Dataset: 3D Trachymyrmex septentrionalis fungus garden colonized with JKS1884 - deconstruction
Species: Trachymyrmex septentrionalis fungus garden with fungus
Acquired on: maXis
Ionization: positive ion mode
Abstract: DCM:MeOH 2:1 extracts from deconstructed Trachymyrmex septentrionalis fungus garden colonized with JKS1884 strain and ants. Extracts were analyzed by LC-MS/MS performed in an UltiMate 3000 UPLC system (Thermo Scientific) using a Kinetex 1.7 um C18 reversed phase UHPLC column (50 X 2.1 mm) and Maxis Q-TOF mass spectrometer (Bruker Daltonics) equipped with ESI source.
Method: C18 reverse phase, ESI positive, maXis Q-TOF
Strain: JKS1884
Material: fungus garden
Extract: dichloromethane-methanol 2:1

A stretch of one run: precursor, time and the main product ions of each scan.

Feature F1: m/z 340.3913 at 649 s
peak_mz: [114.0937,173.0317,188.1458,270.9709,295.1129,338.3451,340.3940]
height: [8,6,5,5,6,8,100]

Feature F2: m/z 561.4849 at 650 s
peak_mz: [122.0695,172.1014,203.1841,282.2742,282.3162,284.3307,294.2803,303.2849,309.2854,310.2871,310.3248,323.1640,338.3701,530.5772,544.5472,558.5159,559.1548,559.4330,559.5130,561.4832]
height: [2,2,2,3,2,3,2,2,2,1,4,2,2,1,2,2,3,3,18,100]

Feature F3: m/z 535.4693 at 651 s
peak_mz: [176.0617,221.1462,273.2525,281.2949,282.2788,283.2835,284.2955,285.0592,299.3102,300.3251,309.1063,325.8053,328.9666,333.2083,351.0640,354.8046,366.3804,453.7907,508.5497,520.5721,535.4701]
height: [4,4,4,6,62,11,4,4,5,65,3,3,3,4,3,7,4,6,8,4,100]

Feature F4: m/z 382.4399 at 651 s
peak_mz: [130.1598,209.0792,267.1265,279.0989,337.1051,380.3853,380.4204,382.4380]
height: [3,3,3,3,3,3,30,100]

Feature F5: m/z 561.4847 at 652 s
peak_mz: [121.1046,183.1756,187.1093,211.0992,219.1322,244.2144,281.2860,284.3340,312.3612,340.4008,393.2959,437.1389,502.3854,558.5124,559.2411,559.3839,559.4455,559.5161,561.4868]
height: [3,2,2,2,2,2,2,5,2,3,2,2,2,2,3,3,2,24,100]

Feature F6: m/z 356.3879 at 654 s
peak_mz: [103.0816,115.9670,128.1445,268.3001,269.3101,282.3122,300.3247,310.3463,311.3519,338.3767,354.3024,354.4091,356.3893]
height: [2,2,1,2,1,2,5,11,3,2,3,100,4]

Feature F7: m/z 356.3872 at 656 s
peak_mz: [100.1140,133.9724,174.0073,197.0824,210.2317,216.1937,255.2985,256.3140,259.1069,268.2934,277.1459,282.3143,283.3176,284.3246,286.3117,300.2722,300.3258,301.3274,302.3207,310.3483,311.3492,338.3685,354.4079]
height: [5,1,1,2,1,1,1,1,1,2,1,2,2,1,2,2,37,14,2,7,1,2,100]

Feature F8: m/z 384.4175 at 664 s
peak_mz: [135.1152,228.2306,232.9931,233.1206,282.3194,307.1166,340.3965,366.3990,382.3518,382.3869,382.4409]
height: [6,7,6,5,6,5,7,5,5,10,100]

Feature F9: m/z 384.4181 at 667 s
peak_mz: [145.0524,237.1104,267.1161,282.3306,284.3394,285.1234,311.3361,323.3601,329.1597,338.3691,381.4251,382.4396]
height: [4,4,6,5,5,5,4,4,5,5,4,100]

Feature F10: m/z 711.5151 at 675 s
peak_mz: [95.0892,149.1269,173.0216,195.1231,195.1418,237.0054,292.2375,339.2873,357.3906,360.9974,361.2690,434.3020,495.2522,496.2650,551.3207,552.3345,607.3722,643.4631,643.5232,644.5250,645.5304,646.4506,709.5617]
height: [4,5,4,4,4,4,3,7,4,4,11,4,4,5,9,3,4,5,100,40,9,4,5]

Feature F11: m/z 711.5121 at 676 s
peak_mz: [161.1404,253.1902,300.2913,337.2626,339.2916,361.2762,362.2693,431.2406,433.3015,495.2668,520.7936,573.4797,608.3947,613.4493,614.4884,643.3900,643.5255,644.3079,644.4594,644.5251,645.5417,692.6213]
height: [4,3,3,4,12,5,3,3,9,3,3,3,3,3,3,3,100,2,3,52,12,3]

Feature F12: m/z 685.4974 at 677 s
peak_mz: [129.0697,173.1359,197.0799,235.0414,249.1640,303.1891,314.2697,339.2801,405.2343,617.5093,618.5146,618.5764,619.5247,683.3770,683.5751]
height: [6,6,5,11,6,6,8,13,7,100,43,7,7,12,9]

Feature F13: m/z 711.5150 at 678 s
peak_mz: [111.0955,137.1335,147.9721,245.1113,251.1211,256.1694,363.2921,551.3330,589.5363,597.4946,607.3920,643.4498,643.5255,644.5308,645.5324,663.4427]
height: [6,7,5,6,7,5,11,11,6,6,8,9,100,77,20,6]

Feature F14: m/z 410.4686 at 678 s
peak_mz: [100.1175,112.1124,133.9776,155.0179,158.1700,158.1943,159.0116,261.1371,268.3003,296.3229,341.3897,349.1529,352.3879,408.4592,410.4697]
height: [4,4,4,4,4,4,4,4,4,4,4,4,6,18,100]

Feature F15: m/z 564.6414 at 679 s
peak_mz: [97.1025,123.1197,141.0985,159.1160,193.0810,197.0753,237.0820,267.2609,268.2959,280.2331,281.2867,282.2773,282.3135,283.2846,284.3284,298.3289,299.3006,309.2719,309.3210,310.3083,311.3114,312.3524,327.3325,328.3482,340.3911,503.3676,510.5175,519.3018,533.5851,546.5572,548.5629,555.8353,564.6422]
height: [1,1,1,1,1,1,1,1,1,1,1,11,1,2,2,1,1,1,1,9,1,1,4,1,1,1,1,1,1,1,1,1,100]

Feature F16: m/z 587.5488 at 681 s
peak_mz: [109.1000,112.0778,180.0756,189.1643,279.1335,284.1556,284.3265,311.0930,352.3608,393.1893,585.5592,587.5482]
height: [6,5,6,5,6,6,5,6,6,6,6,100]

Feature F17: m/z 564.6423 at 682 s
peak_mz: [126.0646,158.9713,212.2393,219.9520,237.0996,263.1717,267.2627,281.2941,282.2788,283.2811,284.2914,299.3054,309.3264,310.3103,311.3073,312.3271,312.3659,327.3317,328.3446,335.1989,365.9209,451.0736,464.4840,465.3874,546.5505,547.5662,548.5811,561.3563,561.4177,562.4045,564.6422]
height: [1,1,1,1,1,1,1,4,22,5,1,7,3,18,5,1,1,3,2,1,1,1,1,1,1,1,1,1,1,1,100]

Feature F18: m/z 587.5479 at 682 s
peak_mz: [123.0441,189.0514,282.2725,308.0729,421.1457,585.2708,587.5446]
height: [3,2,3,3,4,2,100]

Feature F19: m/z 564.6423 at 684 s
peak_mz: [155.1403,161.0769,190.0148,266.2583,281.2925,282.2785,283.2453,283.2785,284.2899,284.3350,291.1423,299.3031,300.3073,309.3234,310.3101,311.2320,311.3170,312.3187,312.3679,327.3342,328.3325,340.3977,546.5490,548.5836,561.4767,564.6414]
height: [1,1,1,1,8,73,1,12,2,1,1,15,3,7,60,1,8,1,1,11,3,1,1,1,1,100]

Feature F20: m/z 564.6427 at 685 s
peak_mz: [109.1012,281.2937,282.2785,283.2822,284.2926,284.3196,299.3046,300.3094,309.3244,310.3083,311.3119,312.3137,312.3622,327.3340,328.3519,548.5667,564.6430]
height: [1,16,100,16,1,2,22,2,14,87,22,2,2,15,2,1,74]

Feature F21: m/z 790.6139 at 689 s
peak_mz: [114.0606,118.0333,137.1310,146.0186,167.0593,176.0298,179.1050,205.0381,216.8945,299.3228,302.1703,420.2670,421.2650,552.3248,587.5436,588.5486,611.4664,722.6229,723.6306,724.5469,724.6356,725.6596,787.6594,788.6132]
height: [5,3,4,8,3,3,3,3,3,3,3,20,7,3,3,3,3,100,31,3,16,3,3,3]

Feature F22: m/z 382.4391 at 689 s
peak_mz: [135.9812,191.0748,218.0855,293.1543,350.9331,352.3870,380.4233,382.4379]
height: [6,5,5,5,5,5,63,100]

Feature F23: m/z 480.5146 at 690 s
peak_mz: [123.1194,144.1355,184.1706,196.1149,200.2032,228.2337,247.1272,256.2600,268.3120,275.2815,295.1520,305.1851,312.3229,323.3539,324.3261,328.3565,350.1956,367.1321,370.3648,480.5103]
height: [3,2,2,2,4,9,2,12,2,2,2,2,3,2,3,3,2,2,4,100]

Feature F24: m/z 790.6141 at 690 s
peak_mz: [120.9853,124.0867,200.0776,278.9897,301.2153,317.1566,340.2768,362.2626,398.2777,420.2677,421.2447,421.2791,422.2749,429.0976,438.2631,605.4317,663.4308,708.9742,715.7752,720.5892,722.6254,723.6331,723.7084,724.6274,725.5543]
height: [3,1,2,2,2,2,3,2,1,24,2,4,2,1,2,2,1,2,2,2,100,42,2,10,2]

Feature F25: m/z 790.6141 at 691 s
peak_mz: [115.1091,120.9908,121.9868,124.0459,128.1441,158.9644,164.0320,176.0305,193.0274,283.2434,307.2314,312.2929,340.2845,362.2658,363.2667,364.9807,395.1722,403.2651,404.2789,420.2127,420.2678,421.2664,539.5669,601.5303,722.5177,722.6265,723.6295,723.9230,724.6359,725.6470,753.0390]
height: [2,2,1,1,1,2,1,3,2,1,1,2,2,2,2,2,1,1,1,1,23,4,1,1,3,100,51,1,10,3,1]

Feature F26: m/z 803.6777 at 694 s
peak_mz: [138.9745,167.0627,194.9972,208.0066,220.0512,233.9958,274.0620,349.1913,355.1973,401.0344,414.2215,468.2371,521.4274,553.3338,662.5822,723.6227,761.4352,803.6755]
height: [4,4,4,4,4,4,4,4,3,5,4,4,6,3,4,4,4,100]

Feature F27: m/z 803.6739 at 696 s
peak_mz: [146.9403,195.0040,251.0235,276.1677,375.2189,418.9829,586.3641,667.3148,690.4695,761.4134,799.6125,803.6746]
height: [4,4,4,4,4,4,4,4,4,4,3,100]

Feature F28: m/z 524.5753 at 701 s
peak_mz: [100.1076,111.1139,114.0663,257.2983,268.3242,270.2831,270.3132,280.2583,282.3076,284.3208,298.3405,299.3030,310.3401,311.2903,324.3604,328.3583,329.2712,329.3593,356.3874,357.3914,369.1959,370.4018,400.0608,469.2504,471.3382,506.5672,507.5765,522.5594,524.5712]
height: [6,7,7,7,8,9,7,7,19,6,9,7,14,6,6,54,6,30,24,9,7,8,6,7,7,8,7,100,71]

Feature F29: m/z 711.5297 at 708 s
peak_mz: [95.0412,203.1148,277.1399,301.3354,306.2375,433.3042,434.3057,435.3103,579.3689,693.5172,708.5678,708.6061,708.6984,711.5241]
height: [6,3,3,5,3,100,11,7,4,6,5,4,4,25]

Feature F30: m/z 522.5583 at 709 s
peak_mz: [166.0922,190.9834,227.0678,235.1150,270.2793,272.2971,282.3197,283.3215,284.3345,296.3279,297.1702,298.3100,301.1353,311.3600,328.3549,356.3862,372.3971,409.4560,440.2664,506.5636,520.4951,520.5634,522.5581]
height: [3,3,3,3,4,4,5,5,3,3,3,5,3,3,32,9,3,3,3,4,3,3,100]

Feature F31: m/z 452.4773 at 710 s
peak_mz: [115.9694,140.0733,140.1450,141.1429,144.1773,153.0928,169.0462,179.0631,200.2134,200.2353,209.0718,223.0914,231.0805,240.8928,259.1731,282.3200,284.3330,300.3300,315.1851,338.3671,352.3995,364.3894,398.4234,434.4607,435.4745,450.4712,450.5139]
height: [41,41,47,46,39,39,48,41,69,56,41,48,44,38,41,37,52,48,99,93,100,51,76,50,51,38,71]

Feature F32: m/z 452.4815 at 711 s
peak_mz: [144.1366,158.1514,174.9920,184.1674,188.1290,198.2320,218.0478,228.2354,285.3317,313.2023,315.1908,322.3479,324.3687,338.3828,340.3596,348.3598,354.3836,366.3677,383.2362,434.4597,435.4653,450.4934,452.4751]
height: [6,8,5,6,6,5,6,5,4,5,10,10,5,9,10,8,8,4,5,7,9,9,100]

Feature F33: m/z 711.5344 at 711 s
peak_mz: [136.0766,173.0939,182.1333,277.2132,301.2115,314.0311,331.1765,349.1649,379.3256,413.2748,433.3064,434.3081,497.2643,708.1575,709.5800,711.5335]
height: [5,5,4,5,8,4,6,5,6,4,100,19,4,4,5,29]

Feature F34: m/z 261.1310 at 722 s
peak_mz: [109.0125,116.9740,117.0504,133.0457,146.0573,161.0816,165.0731,175.0620,176.0677,184.1000,186.0477,213.0149,217.1134,261.1285]
height: [9,11,12,10,9,9,10,100,10,26,12,12,11,71]

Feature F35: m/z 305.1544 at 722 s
peak_mz: [158.0739,203.0369,237.1249,303.1778,305.1539]
height: [4,5,4,5,100]

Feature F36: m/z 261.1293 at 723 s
peak_mz: [108.0812,134.0529,169.0844,175.0622,176.0658,187.0543,188.0746,202.8674,259.0715,259.1534,261.1321]
height: [9,11,8,57,8,9,20,9,8,7,100]

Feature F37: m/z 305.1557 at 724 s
peak_mz: [120.0770,196.0943,197.0385,207.0943,247.1539,303.1236,305.1562]
height: [3,4,4,3,4,7,100]

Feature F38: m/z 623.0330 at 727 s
peak_mz: [212.9119,247.9362,269.9413,270.9792,289.9404,290.9270,291.9316,300.3236,311.9512,331.9543,351.9549,353.9532,354.9342,371.9659,372.9516,393.9719,413.9802,414.9762,415.9715,416.9770,455.9880,457.9781,475.9939,477.9860,478.9840,540.0073,541.0096,558.0134,620.6321,620.7055,623.0316]
height: [4,3,4,5,7,3,4,6,4,11,6,5,4,4,5,22,15,4,22,4,19,6,15,34,6,85,11,35,4,45,100]

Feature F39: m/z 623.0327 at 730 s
peak_mz: [125.9907,204.9701,212.9096,216.9251,269.9335,287.9490,289.9446,290.9272,291.9399,311.9479,329.9572,331.9524,333.9514,351.9615,352.9442,353.9494,371.9736,373.9633,393.9684,395.9640,413.9738,414.9746,415.9749,455.9846,457.9794,475.9940,477.9865,478.9915,540.0059,541.0081,558.0146,559.0176,620.7054,623.0328]
height: [4,4,3,3,5,11,6,8,4,4,5,14,5,13,5,4,6,6,22,7,16,4,16,20,7,25,41,8,95,8,43,4,21,100]

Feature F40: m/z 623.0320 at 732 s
peak_mz: [206.9702,208.9707,216.9242,226.9539,245.9384,254.9233,269.9404,289.9424,290.9272,291.9335,309.9509,311.9539,329.9554,331.9554,333.9491,351.9605,352.9442,353.9558,373.9609,393.9707,395.9574,411.9769,413.9748,415.9694,455.9874,457.9709,475.9932,477.9890,478.9808,494.0067,540.0065,541.0106,558.0154,559.0195,620.7067,623.0336]
height: [5,4,5,11,4,5,4,12,4,4,4,6,5,13,5,10,4,11,5,21,4,3,16,17,31,4,23,42,7,5,100,15,36,4,8,86]
